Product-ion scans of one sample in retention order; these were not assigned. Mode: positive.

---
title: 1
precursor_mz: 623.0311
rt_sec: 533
moz: [216.9160,226.9517,246.9954,331.9483,351.9564,391.9766,393.9678,413.9843,415.9695,455.9891,475.9856,477.9911,478.9950,540.0013,540.9910,541.0114,558.0187,623.0380]
RelativeIntensity: [89,158,76,97,168,78,281,128,135,283,210,358,110,835,82,85,298,999]

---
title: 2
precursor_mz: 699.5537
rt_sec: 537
moz: [158.9670,184.0764,200.9455,202.1640,226.9519,256.2676,294.9360,311.2921,361.2222,362.9233,443.3086,563.2653,564.2670,629.4587,631.4894,697.3996,697.5231,699.5467]
RelativeIntensity: [133,168,118,66,382,116,84,78,90,121,77,258,87,123,103,66,97,999]

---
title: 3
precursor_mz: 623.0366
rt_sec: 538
moz: [226.9568,289.9435,331.9604,340.3528,351.9590,393.9710,413.9787,415.9788,455.9709,455.9854,475.9908,477.9859,478.9716,539.9272,540.0024,558.0240,563.2632,623.0331]
RelativeIntensity: [99,160,100,120,100,301,196,130,147,164,213,361,93,90,985,409,85,999]

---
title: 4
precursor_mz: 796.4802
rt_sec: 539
moz: [148.0112,158.9677,184.0372,184.0747,185.0814,200.9553,226.9534,427.2803,542.1031,542.1695,542.2539,543.1625,543.2532,544.2023,544.2534,794.4828,794.6014,796.4737]
RelativeIntensity: [35,85,37,75,35,39,57,32,34,88,999,41,270,33,118,68,30,794]

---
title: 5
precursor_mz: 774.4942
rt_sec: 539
moz: [148.0063,184.0757,200.9491,226.9433,336.9305,377.2464,395.2227,395.2586,484.2520,485.2520,502.2559,503.2614,520.2652,631.4708,649.3809,649.4788,650.4824,756.4953]
RelativeIntensity: [623,210,284,166,132,150,199,243,833,243,701,172,295,187,160,999,508,208]

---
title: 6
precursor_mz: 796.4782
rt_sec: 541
moz: [158.9625,184.0739,185.0647,226.9481,542.2477,543.2117,543.2493,544.2372,563.2205,796.4804]
RelativeIntensity: [38,61,31,53,999,97,244,93,31,709]

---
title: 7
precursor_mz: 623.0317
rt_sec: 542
moz: [216.9188,226.9508,289.9466,292.9224,331.9511,340.3564,393.9770,413.9774,415.9745,455.9825,475.9948,477.9829,540.0024,541.0021,558.0189,559.0172,621.4454,623.0317]
RelativeIntensity: [90,150,183,101,186,96,248,178,113,142,156,368,785,192,281,88,131,999]

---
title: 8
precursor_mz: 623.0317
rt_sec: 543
moz: [158.9684,216.9262,226.9576,287.9521,329.9526,331.9533,351.9601,393.9548,413.9825,435.9864,455.9855,475.9823,477.9850,539.8785,539.9991,540.9972,558.0121,623.0331]
RelativeIntensity: [87,162,94,92,94,145,157,124,147,96,210,147,397,115,742,94,344,999]

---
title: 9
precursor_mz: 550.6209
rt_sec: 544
moz: [95.0780,140.0689,264.2298,264.9269,271.1195,296.2967,296.3333,297.3308,298.2607,298.3046,298.3455,333.0332,345.1920,411.2230,550.6246]
RelativeIntensity: [28,21,20,21,21,35,65,29,27,27,64,20,23,21,999]

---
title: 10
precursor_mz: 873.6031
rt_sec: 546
moz: [117.0969,200.9499,226.9547,270.9844,362.9251,396.8909,430.9102,745.4556,745.4866,746.4808,804.4605,804.5505,805.5502,870.4918,871.4788,871.5370,871.6127,873.6092]
RelativeIntensity: [46,61,240,46,58,45,79,54,72,52,48,370,278,45,79,41,54,999]

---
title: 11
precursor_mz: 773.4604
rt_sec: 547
moz: [142.9406,164.0137,184.0748,200.9546,226.9509,294.9374,425.2976,484.2538,502.2574,503.2510,542.2595,631.4746,649.4731,650.4706,650.4968,653.5097,654.5173,773.4570]
RelativeIntensity: [169,72,94,92,392,66,70,108,159,78,91,68,168,90,100,250,185,999]

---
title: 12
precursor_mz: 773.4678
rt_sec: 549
moz: [142.9420,148.0035,158.9558,164.0137,184.0707,200.9511,226.9496,362.9333,484.2357,502.2548,649.4824,650.4567,650.4883,653.4556,653.5145,654.5107,655.5186,773.4650]
RelativeIntensity: [257,128,76,75,91,81,417,72,78,86,121,80,75,206,623,222,75,999]

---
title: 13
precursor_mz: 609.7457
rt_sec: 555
moz: [137.1268,200.8996,200.9548,226.9521,268.9423,270.9361,270.9781,291.2234,327.1999,331.2138,336.9219,355.2253,356.2091,438.2746,495.2922,606.4458,607.3601,607.4911]
RelativeIntensity: [81,102,999,218,61,80,126,64,99,89,212,69,61,66,61,128,61,188]

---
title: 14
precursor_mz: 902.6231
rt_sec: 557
moz: [158.9720,226.9143,226.9547,243.9447,270.9790,294.9280,362.9155,430.9053,505.3281,563.2463,700.2170,770.4943,772.5196,773.4116,773.4881,831.5851,835.6498,902.6223]
RelativeIntensity: [76,50,262,45,46,103,119,187,54,50,46,63,51,45,81,74,46,999]

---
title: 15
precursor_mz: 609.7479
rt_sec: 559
moz: [135.0002,142.9367,164.9256,200.9061,200.9520,226.9344,226.9556,270.9710,283.2610,331.2044,336.9265,404.9136,413.3113,569.3625,606.4593,607.3871,607.4886,609.7425]
RelativeIntensity: [122,49,82,52,980,58,100,191,60,48,272,96,69,51,63,52,206,999]

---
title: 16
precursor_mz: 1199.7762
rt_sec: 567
moz: [219.1627,804.4457,804.5609,921.5754,925.4594,1197.7645,1199.7783]
RelativeIntensity: [23,21,19,27,28,32,999]

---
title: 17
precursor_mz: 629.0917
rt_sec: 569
moz: [158.9648,200.9515,216.9287,218.9173,226.9499,228.9565,313.1805,326.9052,409.2585,467.2942,505.3388,561.4531,563.2650,564.2706,626.4531,627.3632,627.4893,629.0929]
RelativeIntensity: [74,55,63,77,178,40,36,36,45,36,38,75,123,38,77,38,94,999]

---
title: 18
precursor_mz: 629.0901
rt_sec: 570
moz: [135.0062,186.1251,200.9540,215.1460,216.9191,226.9531,347.2115,357.1057,447.2941,495.3115,561.3964,561.4503,563.2667,564.2623,569.3815,627.4312,627.4855,629.0920]
RelativeIntensity: [37,50,60,31,50,157,32,33,37,36,32,35,147,40,46,47,36,999]

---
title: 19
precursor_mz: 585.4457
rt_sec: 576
moz: [135.0071,150.0523,158.9666,175.0408,176.0656,184.8829,216.9293,226.9130,226.9518,243.9475,244.9772,257.1325,305.2436,451.2758,511.3655,529.3383,529.3846,585.4454]
RelativeIntensity: [29,30,82,34,39,67,62,32,105,30,38,31,34,51,47,43,84,999]

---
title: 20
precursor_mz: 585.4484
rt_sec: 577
moz: [158.9600,164.9227,184.8749,200.9643,226.9539,243.9909,244.9855,256.2500,303.2013,451.2863,529.3898,583.3771,583.4623,585.4471]
RelativeIntensity: [79,51,71,53,157,63,53,66,48,84,121,50,97,999]

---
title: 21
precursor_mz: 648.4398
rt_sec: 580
moz: [176.0595,200.9447,215.1571,216.9211,226.9517,252.2669,264.2648,265.2696,282.2699,503.3154,614.6257,621.4089,632.6252,632.6524,645.4159,645.4875,646.5165,648.4410]
RelativeIntensity: [46,45,49,66,82,53,239,58,47,40,49,44,41,51,57,70,60,999]

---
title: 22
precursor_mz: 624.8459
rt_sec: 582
moz: [158.9652,200.9504,208.0169,216.9166,217.9331,218.9181,226.9543,351.9489,373.9491,393.9748,413.9737,477.9855,539.9353,540.0103,541.0101,558.0134,622.0282,623.0360]
RelativeIntensity: [75,52,39,193,37,57,194,53,42,43,63,75,39,139,47,59,999,238]

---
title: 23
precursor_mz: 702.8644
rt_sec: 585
moz: [158.9117,158.9636,226.9529,227.9524,260.9469,270.9437,294.8687,294.9254,362.8940,362.9266,433.0112,435.2094,700.5490]
RelativeIntensity: [30,196,999,35,44,36,33,42,35,117,33,35,31]

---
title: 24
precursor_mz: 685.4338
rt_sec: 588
moz: [685.4338]
RelativeIntensity: [999]

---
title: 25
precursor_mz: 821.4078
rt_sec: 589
moz: [216.9303,226.9474,685.2271,685.2771,685.4302,686.4416,687.4512,726.4590]
RelativeIntensity: [31,71,37,50,999,400,121,31]

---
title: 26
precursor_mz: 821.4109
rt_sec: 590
moz: [120.0967,140.0776,158.1616,158.1845,158.9679,200.9549,216.9213,218.9180,226.9517,270.9761,364.9666,542.2708,685.3115,685.4376,686.2910,686.4340,687.4437,754.4912]
RelativeIntensity: [36,32,30,30,146,72,67,51,154,54,35,45,52,999,31,587,132,31]

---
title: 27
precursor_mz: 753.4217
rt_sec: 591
moz: [158.9744,164.9240,178.0468,195.0791,216.9059,216.9209,226.9502,352.8918,495.2553,551.3270,607.4091,615.2408,615.4887,616.4856,685.2549,685.4338,686.4288,687.4471]
RelativeIntensity: [142,98,69,70,73,133,208,71,125,144,67,89,105,89,78,999,403,147]

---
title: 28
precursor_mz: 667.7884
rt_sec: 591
moz: [158.9658,200.9518,226.9503,257.9220,294.9336,326.8975,351.1894,362.9248,440.2010,495.2673,496.2799,497.2682,551.3269,552.3272,553.2859,608.3807,648.4185,667.7868]
RelativeIntensity: [245,180,999,55,84,64,78,73,55,54,74,70,53,93,59,63,62,731]

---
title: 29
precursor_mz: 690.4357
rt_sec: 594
moz: [158.9569,200.9480,216.8984,216.9232,218.9140,226.9504,294.9319,352.8938,354.8761,420.8779,568.0916,685.4388,686.2440,686.3591,686.4382,687.4403,687.5405,688.4492]
RelativeIntensity: [70,40,112,225,42,502,79,171,40,65,35,36,61,59,428,999,49,174]

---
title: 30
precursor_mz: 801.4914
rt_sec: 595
moz: [138.0982,142.9437,146.9824,200.9492,216.9263,226.9512,362.9242,430.8983,484.2028,542.2432,543.2565,621.4694,681.5257,682.5278,798.4600,798.5089,799.5023,801.4937]
RelativeIntensity: [98,214,88,117,146,927,133,86,86,384,228,88,328,171,250,353,310,999]

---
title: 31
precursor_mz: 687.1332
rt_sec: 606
moz: [226.9555,685.2822,685.4332,687.1357]
RelativeIntensity: [59,40,999,152]

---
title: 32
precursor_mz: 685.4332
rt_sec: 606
moz: [142.9412,158.9673,164.9146,200.9417,218.9242,226.9535,236.1028,400.2523,410.9608,447.2857,505.3372,547.2470,619.4008,621.4166,660.1860,683.4797,683.5745,685.4334]
RelativeIntensity: [19,23,19,18,16,52,12,28,15,19,13,17,13,22,14,21,23,999]

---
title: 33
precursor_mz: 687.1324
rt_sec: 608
moz: [158.9666,226.9499,685.2683,685.4345,687.1313]
RelativeIntensity: [36,94,41,999,393]

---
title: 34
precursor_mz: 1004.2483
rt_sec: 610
moz: [158.9649,226.9184,226.9498,227.9561,270.9730,357.0600,362.9084,392.8770,430.9095,498.8841,530.8766,566.8740,798.4899,800.4985,801.4917,802.4404,802.5060,1004.2518]
RelativeIntensity: [233,129,512,87,74,98,159,86,160,65,65,81,154,92,221,78,97,999]

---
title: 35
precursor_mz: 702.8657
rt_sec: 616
moz: [158.9657,226.9528,294.9380,362.9181,430.9052]
RelativeIntensity: [330,999,91,115,49]

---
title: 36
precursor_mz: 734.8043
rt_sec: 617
moz: [158.9407,158.9636,176.0721,184.0777,200.9560,216.9339,226.9513,227.9531,256.9635,270.9786,292.9739,294.9193,312.9340,324.8914,336.9160,392.9861,732.7078]
RelativeIntensity: [84,288,70,130,86,79,999,72,131,93,48,55,52,50,57,47,52]

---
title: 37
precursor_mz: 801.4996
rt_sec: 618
moz: [142.9369,148.0089,158.9609,226.9521,294.9391,362.9204,395.2304,542.2061,542.2439,543.2573,677.5059,681.5322,682.5427,798.4947,799.4349,799.4903,799.5242,801.4922]
RelativeIntensity: [131,112,318,999,103,110,90,95,167,117,71,203,86,131,93,116,152,306]

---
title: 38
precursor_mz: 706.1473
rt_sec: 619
moz: [158.9629,200.9343,200.9581,226.8863,226.9516,227.9215,227.9574,294.9369,295.9396,336.9245,362.9268,363.9278,364.9330,404.8880,430.9167,438.7813,571.4679,704.6088]
RelativeIntensity: [172,57,112,53,999,40,109,175,32,32,179,49,36,34,90,33,38,56]

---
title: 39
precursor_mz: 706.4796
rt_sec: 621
moz: [158.9615,162.0538,186.1252,200.9528,216.9124,226.9007,226.9509,227.9533,294.9398,336.9285,362.9220,366.9113,430.9110,591.4872,704.4681,704.5702,704.6218,706.4813]
RelativeIntensity: [168,50,51,300,55,52,999,50,103,97,284,54,160,67,77,56,77,404]

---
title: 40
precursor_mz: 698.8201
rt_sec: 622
moz: [158.9680,216.9209,226.9516,243.9376,294.0044,294.9052,294.9381,313.1815,327.1422,352.8622,361.2107,362.9153,430.8663,430.9144,561.2902,563.2229,563.2746,564.2625]
RelativeIntensity: [180,52,999,44,43,47,59,41,36,34,35,164,38,54,37,70,103,40]

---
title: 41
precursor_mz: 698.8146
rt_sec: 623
moz: [158.9695,175.0375,216.9006,226.9520,290.0058,294.9218,294.9426,327.1421,362.8792,362.9250,430.9149,447.2950,463.2452,493.2788,496.8216,498.9048,563.2347,695.4903]
RelativeIntensity: [174,47,50,999,39,91,118,51,45,155,80,67,39,40,43,46,58,39]

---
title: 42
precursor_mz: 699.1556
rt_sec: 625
moz: [158.9644,200.9527,216.9234,226.9508,270.9693,294.9368,327.1342,362.9271,425.0022,430.8841,430.9193,563.2590]
RelativeIntensity: [171,45,36,999,40,97,32,153,30,85,45,58]

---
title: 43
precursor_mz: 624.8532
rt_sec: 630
moz: [158.9654,216.9258,218.9177,226.9508,228.9557,269.9477,284.9741,286.9896,415.9616,475.9971,477.9532,477.9895,540.0135,558.0197,621.8690,621.9285,622.0300,623.0287]
RelativeIntensity: [114,218,72,312,43,45,49,47,51,47,45,66,99,92,39,111,999,133]

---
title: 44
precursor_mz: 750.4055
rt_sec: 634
moz: [135.0089,158.9679,164.9234,200.9533,216.9256,226.9589,270.9793,279.2677,693.3470,709.1378,709.3823,710.2456,710.3890,711.1686,711.2552,711.3790,712.3890,713.4022]
RelativeIntensity: [54,88,45,43,52,131,149,43,45,36,999,35,397,39,35,427,156,43]

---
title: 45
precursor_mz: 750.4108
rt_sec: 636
moz: [135.0024,158.9701,164.9197,218.9200,226.9550,270.9863,352.8904,709.2157,709.2744,709.3744,710.3862,711.3803,712.3329,712.3868,713.3785,750.4139]
RelativeIntensity: [56,50,34,39,83,36,34,47,99,999,363,378,100,124,35,38]

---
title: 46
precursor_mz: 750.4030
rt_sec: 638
moz: [135.0030,158.9647,159.9698,216.9111,226.9518,256.2632,270.9783,389.3127,480.0337,693.3532,709.2043,709.3831,710.3812,711.3748,712.3807,713.3887]
RelativeIntensity: [62,76,32,58,278,33,87,39,31,45,37,999,431,462,118,30]

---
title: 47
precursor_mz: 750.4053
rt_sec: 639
moz: [135.0072,158.9633,200.9263,200.9564,216.8941,226.9523,270.9619,270.9790,361.0622,362.9292,694.3456,709.3832,710.2658,710.3819,711.2686,711.3151,711.3671,712.3894]
RelativeIntensity: [140,101,65,98,71,253,81,103,70,77,83,999,69,591,88,272,441,235]

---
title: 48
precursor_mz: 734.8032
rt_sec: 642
moz: [122.9887,132.9892,138.9495,158.9657,184.0715,200.9580,216.9416,226.9103,226.9516,227.9580,243.9075,256.9886,268.9535,294.9358,324.9776,362.9058,392.8947,430.9156]
RelativeIntensity: [43,47,41,175,149,64,44,87,999,51,41,44,51,61,42,68,40,40]

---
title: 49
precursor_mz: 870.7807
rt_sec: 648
moz: [135.0075,158.9640,200.9418,218.9156,226.9501,294.8983,294.9422,326.8882,362.9228,392.8749,396.9197,404.9119,430.9070,498.9058,622.4940,746.5043,801.5018,868.6982]
RelativeIntensity: [44,241,57,65,999,46,224,69,344,99,55,45,138,111,50,46,102,248]

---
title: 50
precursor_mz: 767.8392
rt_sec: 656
moz: [226.9520,227.9528,294.9423,362.9221,430.9060,498.8655,498.9051,563.2736]
RelativeIntensity: [999,31,111,230,162,43,65,46]

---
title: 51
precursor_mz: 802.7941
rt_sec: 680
moz: [146.9868,158.9650,176.0420,226.9533,227.9610,250.1830,255.9836,270.9808,294.9322,324.9012,362.9261,430.9237,621.4067,621.4694,732.6456,733.6321,745.4984,800.4862]
RelativeIntensity: [48,234,41,999,50,42,57,46,40,48,154,59,50,46,44,50,59,41]

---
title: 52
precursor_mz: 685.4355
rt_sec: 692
moz: [142.9350,158.9678,226.9494,235.1080,276.9420,281.0038,286.9537,478.9707,479.2877,480.3217,620.0423,685.4345]
RelativeIntensity: [77,89,180,60,59,55,55,68,50,70,52,999]

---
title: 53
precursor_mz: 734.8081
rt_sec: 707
moz: [135.0058,158.9666,184.0758,184.8793,226.9504,270.9781,294.9049,294.9382,324.0144,324.9187,329.2297,379.2106,392.8932,430.8575,528.9801,533.2660,667.0427]
RelativeIntensity: [86,370,55,69,999,49,67,90,52,56,79,51,104,58,55,56,63]

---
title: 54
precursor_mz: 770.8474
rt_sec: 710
moz: [158.9681,226.9508,292.9661,294.9371,362.9214,430.9153]
RelativeIntensity: [249,999,35,141,145,65]

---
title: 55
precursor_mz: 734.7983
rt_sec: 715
moz: [158.9623,226.9515,250.0209,256.9129,258.9734,285.0022,294.9403,362.9251,392.8837,392.9388,438.3523]
RelativeIntensity: [218,999,40,40,44,42,121,52,78,40,40]

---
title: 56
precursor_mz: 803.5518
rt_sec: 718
moz: [156.9881,158.9640,226.8970,226.9516,227.9590,228.9578,256.9669,270.9789,294.9387,362.9155,430.9145,434.0009,447.9048,498.9062,529.8666,621.5102,745.4866,801.4548]
RelativeIntensity: [41,217,56,999,70,68,71,57,53,196,221,44,51,63,66,60,61,84]

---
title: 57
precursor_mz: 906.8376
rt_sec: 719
moz: [158.9657,226.9526,227.9617,294.9395,362.9239,430.9193,498.8923,563.2709]
RelativeIntensity: [108,999,42,117,318,196,54,36]

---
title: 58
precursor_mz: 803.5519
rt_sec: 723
moz: [158.9711,226.9001,226.9511,243.9398,256.9531,294.9298,308.9535,362.9232,363.9330,364.9274,430.9158,456.9380,498.8857,621.4631,621.5015,800.5165,801.5198,801.6421]
RelativeIntensity: [112,52,999,49,43,133,41,326,59,40,149,40,62,43,42,56,67,43]

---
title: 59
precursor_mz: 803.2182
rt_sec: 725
moz: [146.9845,158.9639,226.9491,227.9541,270.9797,294.9392,312.0367,362.8356,362.9195,396.8667,430.9056,460.8727,465.8701,498.9092,621.4197,621.5087,634.8633,801.4922]
RelativeIntensity: [51,158,999,133,110,171,52,52,318,47,310,44,43,72,43,62,42,107]

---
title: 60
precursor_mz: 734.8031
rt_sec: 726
moz: [135.0112,158.9672,175.9628,176.0671,184.0733,200.9492,226.9489,243.9258,244.9826,256.9587,257.8692,258.9601,268.9612,284.0156,294.9389,326.9886,362.9333,364.9555]
RelativeIntensity: [47,394,66,41,108,115,999,42,42,53,40,46,40,43,145,55,92,53]

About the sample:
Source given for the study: animalia
MS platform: maXis
Preparation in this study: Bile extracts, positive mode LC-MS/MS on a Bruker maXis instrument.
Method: positive mode LC-MS/MS, maXis
Material: bile
Study: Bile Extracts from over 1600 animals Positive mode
